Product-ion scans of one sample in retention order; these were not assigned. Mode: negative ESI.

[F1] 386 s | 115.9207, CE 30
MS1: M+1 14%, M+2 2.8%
strong (>30%): 115.921
weak (<5%): 99.926

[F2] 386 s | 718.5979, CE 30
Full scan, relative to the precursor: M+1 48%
strong (>30%): 152.996 255.233 283.264 680.618 682.631
medium (5-30%): 100.934 116.929 227.202 241.217 253.217 256.237 257.239 267.234 281.248 282.252 381.173 381.336 383.352 424.378 426.395 438.395 681.625

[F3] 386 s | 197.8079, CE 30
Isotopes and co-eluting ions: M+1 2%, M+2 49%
strong (>30%): 162.839 197.808
medium (5-30%): 160.842

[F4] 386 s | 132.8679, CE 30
strong (>30%): 115.921
medium (5-30%): 100.934 132.868

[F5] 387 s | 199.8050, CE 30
strong (>30%): 162.839 164.836 199.805
weak (<5%): 99.926

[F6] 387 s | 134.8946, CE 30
strong (>30%): 134.895
weak (<5%): 117.918

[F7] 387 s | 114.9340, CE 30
strong (>30%): 114.934
weak (<5%): 97.931 99.926

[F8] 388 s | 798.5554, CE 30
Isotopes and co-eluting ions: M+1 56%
strong (>30%): 116.928
weak (<5%): 99.926 114.934 117.928

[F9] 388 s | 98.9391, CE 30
strong (>30%): 98.939
weak (<5%): 55.019

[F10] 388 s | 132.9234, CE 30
strong (>30%): 115.921 132.923
medium (5-30%): 100.934
weak (<5%): 116.920

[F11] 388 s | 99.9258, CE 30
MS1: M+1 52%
strong (>30%): 99.926
weak (<5%): 63.927 83.931

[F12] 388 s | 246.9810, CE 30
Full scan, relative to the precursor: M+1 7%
strong (>30%): 130.992 246.981
medium (5-30%): 226.957
weak (<5%): 62.937 78.935 80.931

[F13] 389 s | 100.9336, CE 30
strong (>30%): 100.934
weak (<5%): 99.926

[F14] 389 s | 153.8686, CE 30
strong (>30%): 153.869

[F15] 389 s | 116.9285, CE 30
strong (>30%): 116.929
weak (<5%): 99.926

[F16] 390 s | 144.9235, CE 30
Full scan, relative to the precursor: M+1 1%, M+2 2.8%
strong (>30%): 100.934

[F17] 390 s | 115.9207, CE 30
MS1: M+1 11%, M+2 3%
strong (>30%): 115.921
weak (<5%): 99.926

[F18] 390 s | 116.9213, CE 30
strong (>30%): 73.030 99.926

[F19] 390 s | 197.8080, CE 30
strong (>30%): 162.839 197.808
medium (5-30%): 160.842

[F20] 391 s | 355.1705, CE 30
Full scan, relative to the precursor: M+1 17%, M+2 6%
strong (>30%): 51.037 100.934 174.864 348.982

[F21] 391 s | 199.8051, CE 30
strong (>30%): 162.839 164.836 199.805
weak (<5%): 99.926

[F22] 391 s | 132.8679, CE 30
strong (>30%): 115.921
medium (5-30%): 100.934 132.868

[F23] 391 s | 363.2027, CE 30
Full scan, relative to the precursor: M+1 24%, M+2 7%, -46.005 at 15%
strong (>30%): 318.199 319.197
medium (5-30%): 116.928 238.836 317.197
weak (<5%): 59.014 100.935 102.056 239.836 261.117 297.242 306.751

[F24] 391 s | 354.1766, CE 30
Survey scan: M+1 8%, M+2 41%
strong (>30%): 85.971 167.113 174.864 199.227 212.972 217.980 226.956 238.836 308.199

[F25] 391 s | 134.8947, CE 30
strong (>30%): 134.895
medium (5-30%): 134.867
weak (<5%): 134.916 134.921

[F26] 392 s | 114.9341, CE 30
strong (>30%): 114.934
weak (<5%): 71.014 97.931 99.926

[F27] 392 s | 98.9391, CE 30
strong (>30%): 98.939
weak (<5%): 55.019

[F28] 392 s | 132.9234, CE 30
strong (>30%): 115.921 132.923
medium (5-30%): 100.934
weak (<5%): 116.921

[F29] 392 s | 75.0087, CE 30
strong (>30%): 75.009
weak (<5%): 72.993

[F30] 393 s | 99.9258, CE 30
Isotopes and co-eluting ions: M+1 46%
strong (>30%): 99.926
weak (<5%): 63.071 83.931

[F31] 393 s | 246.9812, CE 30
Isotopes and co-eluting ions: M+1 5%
strong (>30%): 130.993 246.981
weak (<5%): 99.926 156.868 162.839

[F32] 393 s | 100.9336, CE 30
strong (>30%): 100.934
weak (<5%): 99.926

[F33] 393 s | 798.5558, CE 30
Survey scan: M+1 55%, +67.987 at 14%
strong (>30%): 116.929
medium (5-30%): 117.929
weak (<5%): 99.926 269.249

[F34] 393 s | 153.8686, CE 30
strong (>30%): 153.869
weak (<5%): 141.914

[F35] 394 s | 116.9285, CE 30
strong (>30%): 116.929
weak (<5%): 99.926

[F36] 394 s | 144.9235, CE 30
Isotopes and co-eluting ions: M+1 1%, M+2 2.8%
strong (>30%): 100.934
weak (<5%): 101.934

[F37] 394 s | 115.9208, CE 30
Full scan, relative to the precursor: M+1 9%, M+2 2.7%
strong (>30%): 115.921
weak (<5%): 99.926

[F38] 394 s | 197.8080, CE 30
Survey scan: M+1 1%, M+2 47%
strong (>30%): 162.839 197.808
medium (5-30%): 160.842

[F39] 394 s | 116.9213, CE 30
strong (>30%): 99.926

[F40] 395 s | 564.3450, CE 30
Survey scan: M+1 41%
strong (>30%): 564.344
weak (<5%): 62.706 508.039

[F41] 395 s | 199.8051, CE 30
strong (>30%): 162.839 164.836 199.805
medium (5-30%): 99.926

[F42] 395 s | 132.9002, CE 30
strong (>30%): 115.921
medium (5-30%): 100.934 132.900
weak (<5%): 116.921

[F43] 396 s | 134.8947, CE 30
strong (>30%): 134.895
medium (5-30%): 134.866
weak (<5%): 134.922

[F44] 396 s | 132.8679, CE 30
strong (>30%): 115.921
medium (5-30%): 100.934 132.868

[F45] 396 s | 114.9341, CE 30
strong (>30%): 114.934
weak (<5%): 47.002 71.014 97.932 99.926

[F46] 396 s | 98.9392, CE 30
strong (>30%): 98.939
weak (<5%): 97.931 98.907 99.009

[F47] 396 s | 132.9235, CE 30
strong (>30%): 115.921 132.923
medium (5-30%): 100.934
weak (<5%): 116.920

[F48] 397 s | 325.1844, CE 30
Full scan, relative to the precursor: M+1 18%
strong (>30%): 325.182
weak (<5%): 116.929 149.097 163.113 205.160

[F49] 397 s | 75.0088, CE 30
strong (>30%): 75.009
weak (<5%): 72.993

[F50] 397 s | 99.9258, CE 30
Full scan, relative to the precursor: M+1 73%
strong (>30%): 99.926
weak (<5%): 83.931

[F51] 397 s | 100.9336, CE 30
strong (>30%): 100.934
weak (<5%): 99.926

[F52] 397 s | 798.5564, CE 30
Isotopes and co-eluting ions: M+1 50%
strong (>30%): 116.929
weak (<5%): 99.926 117.929

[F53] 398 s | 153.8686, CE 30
strong (>30%): 153.869
weak (<5%): 53.892

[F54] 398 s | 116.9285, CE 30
strong (>30%): 116.929
weak (<5%): 99.926

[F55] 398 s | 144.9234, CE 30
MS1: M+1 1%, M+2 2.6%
strong (>30%): 100.934
weak (<5%): 101.934

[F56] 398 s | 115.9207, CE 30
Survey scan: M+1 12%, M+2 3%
strong (>30%): 115.921
weak (<5%): 99.926

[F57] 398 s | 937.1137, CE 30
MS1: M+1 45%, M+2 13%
strong (>30%): 100.934
medium (5-30%): 116.928 144.923 171.007
weak (<5%): 101.934 152.996 226.949 255.233 281.248 868.563

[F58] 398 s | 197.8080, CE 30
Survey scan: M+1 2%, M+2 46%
strong (>30%): 162.839 197.808
medium (5-30%): 160.842

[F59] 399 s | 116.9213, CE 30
strong (>30%): 99.926

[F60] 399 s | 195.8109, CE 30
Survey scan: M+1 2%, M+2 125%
strong (>30%): 160.842 195.811
weak (<5%): 128.010 158.847

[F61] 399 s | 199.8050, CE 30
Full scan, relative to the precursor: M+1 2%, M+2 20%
strong (>30%): 162.839 164.836 199.805
weak (<5%): 99.926

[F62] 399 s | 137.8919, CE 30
strong (>30%): 137.892
weak (<5%): 93.035 105.896

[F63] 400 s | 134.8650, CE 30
strong (>30%): 134.866
medium (5-30%): 117.918

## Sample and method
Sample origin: Lacticaseibacillus casei
Acquired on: Thermo Orbitrap Exploris 120
Study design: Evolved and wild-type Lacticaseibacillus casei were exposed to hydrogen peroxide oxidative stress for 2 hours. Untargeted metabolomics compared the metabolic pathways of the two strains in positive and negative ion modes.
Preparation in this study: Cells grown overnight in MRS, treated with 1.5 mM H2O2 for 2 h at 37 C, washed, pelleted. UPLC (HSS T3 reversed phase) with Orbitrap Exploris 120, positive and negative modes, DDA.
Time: 2 hours
Dose: 1.5 mM
Material: bacterial cells
Treatment: hydrogen peroxide oxidative stress
Method: negative ion mode, reversed phase
Genotype: wild type
Medium: MRS
Study: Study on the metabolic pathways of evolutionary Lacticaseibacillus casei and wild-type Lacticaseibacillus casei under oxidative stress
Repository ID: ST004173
